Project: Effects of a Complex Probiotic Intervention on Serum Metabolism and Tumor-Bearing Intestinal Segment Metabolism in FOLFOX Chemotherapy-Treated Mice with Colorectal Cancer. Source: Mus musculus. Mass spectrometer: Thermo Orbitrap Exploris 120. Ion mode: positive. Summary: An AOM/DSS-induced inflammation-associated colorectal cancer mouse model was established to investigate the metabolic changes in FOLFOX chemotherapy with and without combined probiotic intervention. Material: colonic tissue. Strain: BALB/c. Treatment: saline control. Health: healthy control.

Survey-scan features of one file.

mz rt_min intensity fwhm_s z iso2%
491.292 0.20 4.3e5 3 - -
684.202 0.25 3.7e6 3 - -
445.367 0.26 3.3e6 3 - -
447.383 0.26 1.7e6 3 - -
394.353 0.27 2.2e6 2 - -
365.320 0.27 9.7e5 3 - -
363.289 0.27 6.6e5 3 - -
438.378 0.28 3.5e6 3 - -
452.393 0.28 3.0e6 2 - -
380.337 0.28 2.7e6 3 - -
361.273 0.28 2.3e6 2 - -
226.180 0.28 5.1e5 4 - -
435.394 0.29 3.7e6 3 - -
268.211 0.29 3.6e6 2 - -
570.457 0.29 3.3e6 5 - -
384.259 0.29 2.2e6 2 - -
584.472 0.29 1.9e6 3 - -
296.206 0.29 1.0e6 2 - -
628.499 0.29 8.0e5 3 - -
600.468 0.30 6.7e5 4 - -
716.558 0.31 3.8e6 2 - -
81.619 0.31 3.7e6 2 - -
792.551 0.31 3.0e6 4 1 -
775.602 0.31 2.6e6 2 - -
692.558 0.31 2.5e6 2 1 -
798.595 0.31 2.1e6 4 - -
728.557 0.31 1.7e6 3 1 -
856.582 0.31 1.6e6 3 - -
790.535 0.31 1.6e6 2 - -
704.558 0.31 1.5e6 3 - -
716.521 0.31 1.2e6 3 - -
690.542 0.31 1.2e6 2 - -
702.542 0.33 2.4e6 3 1 -
742.536 0.33 2.4e6 5 1 -
692.521 0.33 1.2e6 3 - -
678.507 0.33 1.2e6 3 - -
714.541 0.33 5.5e5 3 - -
318.300 0.33 3.7e5 3 - -
822.537 0.34 3.6e6 4 1 -
824.556 0.34 3.6e6 3 1 -
728.520 0.34 3.1e6 3 1 -
203.081 0.34 3.0e6 5 1 -
83.060 0.34 2.5e6 7 - -
744.494 0.34 1.8e6 3 - -
332.331 0.34 1.8e6 3 - -
828.550 0.34 1.6e6 4 1 -
846.540 0.34 1.6e6 4 1 -
826.569 0.34 1.5e6 4 - -
165.051 0.34 1.4e6 3 - -
844.524 0.34 1.4e6 5 1 -
788.556 0.34 1.1e6 4 - -
181.028 0.34 8.7e5 3 - -
140.118 0.34 7.9e5 3 - -
158.165 0.34 7.7e5 3 - -
794.509 0.34 7.6e5 3 - -
97.076 0.34 6.4e5 6 - -
193.143 0.34 6.4e5 6 - -
872.556 0.34 5.8e5 3 - -
802.533 0.34 5.3e5 3 - -
333.167 0.34 5.1e5 5 - -
814.564 0.34 5.0e5 6 - -
353.253 0.34 4.4e5 5 - -
89.395 0.34 4.2e5 3 - -
284.170 0.34 4.0e5 5 - -
259.151 0.35 3.6e6 4 - -
317.193 0.35 1.4e6 5 - -
275.125 0.35 1.0e6 4 - -
194.115 0.35 7.9e5 4 - -
467.276 0.35 7.5e5 9 - -
812.548 0.35 4.7e5 5 - -
361.219 0.35 4.5e5 5 - -
190.086 0.35 3.6e5 3 - -
301.119 0.36 1.4e6 3 - -
132.102 0.36 1.3e6 8 - -
251.139 0.36 9.0e5 4 - -
317.093 0.36 7.5e5 3 - -
186.149 0.36 7.1e5 5 - -
884.544 0.36 5.9e5 3 1 -
539.349 0.36 5.1e5 3 - -
118.086 0.36 4.9e5 13 - -
507.269 0.36 4.7e5 3 - -
836.544 0.36 4.2e5 4 - -
215.125 0.36 4.1e5 3 - -
90.091 0.36 3.9e5 14 - -
202.086 0.36 3.5e5 3 - -
702.214 0.36 2.9e5 3 - -
137.046 0.36 2.9e5 3 - -
171.091 0.37 3.7e6 3 - -
114.066 0.37 2.4e6 5 - -
303.178 0.37 2.1e6 5 - -
356.264 0.37 2.1e6 8 - -
231.058 0.37 1.9e6 4 - -
166.050 0.37 1.5e6 3 - -
302.207 0.37 1.4e6 5 - -
295.165 0.37 1.4e6 3 - -
281.149 0.37 1.3e6 3 - -
560.501 0.37 1.3e6 3 1 -
339.237 0.37 1.1e6 6 - -
136.062 0.37 9.9e5 4 - -
319.151 0.37 9.7e5 6 - -
